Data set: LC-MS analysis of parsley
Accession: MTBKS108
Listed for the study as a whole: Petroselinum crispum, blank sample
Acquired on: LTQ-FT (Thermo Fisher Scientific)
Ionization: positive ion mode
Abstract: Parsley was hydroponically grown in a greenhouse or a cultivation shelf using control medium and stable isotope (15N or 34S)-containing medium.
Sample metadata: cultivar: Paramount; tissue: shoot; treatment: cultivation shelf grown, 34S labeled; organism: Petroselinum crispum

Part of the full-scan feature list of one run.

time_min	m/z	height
37.23	538.288	1.4e5
37.23	832.277	1.8e4
37.23	827.299	1.6e4
37.35	801.228	1.2e5
37.35	878.370	2.0e4
37.35	758.273	1.6e4
37.39	425.177	9.7e4
37.39	322.092	3.7e4
37.39	425.094	1.9e4
37.39	820.328	1.7e4
37.39	470.236	1.5e4
37.42	340.103	1.2e5
37.42	1054.276	4.0e4
37.42	356.118	3.3e4
37.42	494.189	3.3e4
37.46	876.356	5.8e4
37.46	465.235	3.3e4
37.46	694.259	2.7e4
37.46	684.217	2.4e4
37.46	794.312	2.3e4
37.46	896.324	2.1e4
37.50	482.262	1.1e5
37.50	798.344	9.9e4
37.50	697.138	5.3e4
37.50	697.185	2.6e4
37.50	697.113	2.1e4
37.54	447.225	4.1e4
37.54	564.305	2.9e4
37.57	452.194	5.0e4
37.57	316.103	2.6e4
37.61	458.262	1.1e5
37.61	309.192	7.9e4
37.61	478.194	5.3e4
37.61	627.196	4.3e4
37.61	454.230	3.1e4
37.61	486.294	2.6e4
37.65	475.160	2.2e4
37.65	481.173	1.5e4
37.69	371.208	1.3e5
37.73	412.219	6.8e4
37.73	456.209	4.5e4
37.73	611.164	3.9e4
37.73	427.126	2.1e4
37.73	339.094	1.7e4
37.81	344.136	5.6e4
37.88	452.216	5.8e4
37.88	765.135	2.7e4
37.88	376.235	1.7e4
37.92	480.247	5.8e4
37.92	417.178	2.5e4
37.92	625.181	2.4e4
37.96	479.122	4.0e4
37.96	1453.356	2.6e4
38.03	556.243	1.0e5
38.07	434.277	1.2e5
38.07	209.154	2.5e4
38.07	427.175	1.6e4
38.10	389.219	6.3e4
38.10	701.271	2.0e4
38.14	535.111	4.4e4
38.14	382.209	2.9e4
38.14	404.230	2.1e4
38.14	484.278	1.6e4
38.18	486.293	1.1e5
38.21	479.191	9.9e4
38.21	741.207	7.4e4
38.21	356.098	3.4e4
38.21	441.224	3.2e4
38.21	573.278	2.2e4
38.21	463.217	2.2e4
38.21	494.147	1.6e4
38.21	757.224	1.5e4
38.25	482.262	2.2e4
38.29	549.127	1.4e5
38.29	595.169	3.9e4
38.32	526.252	3.3e4
38.36	501.164	1.8e4
38.36	481.231	1.5e4
38.40	315.182	1.9e4
38.43	521.263	3.4e4
38.43	367.081	1.9e4
38.47	350.219	8.3e4
38.47	346.151	7.6e4
38.47	561.222	2.7e4
38.47	315.182	2.6e4
38.47	665.380	1.8e4
38.47	371.149	1.5e4
38.51	464.141	1.3e5
38.55	325.141	7.5e4
38.60	458.262	1.1e5
38.60	451.159	7.1e4
38.60	435.185	1.7e4
38.63	501.220	1.0e5
38.63	539.176	7.0e4
38.63	523.202	4.6e4
38.63	997.306	1.6e4
38.67	548.199	3.8e4
38.74	387.209	2.8e4
38.74	387.186	1.9e4
38.78	425.159	1.0e5
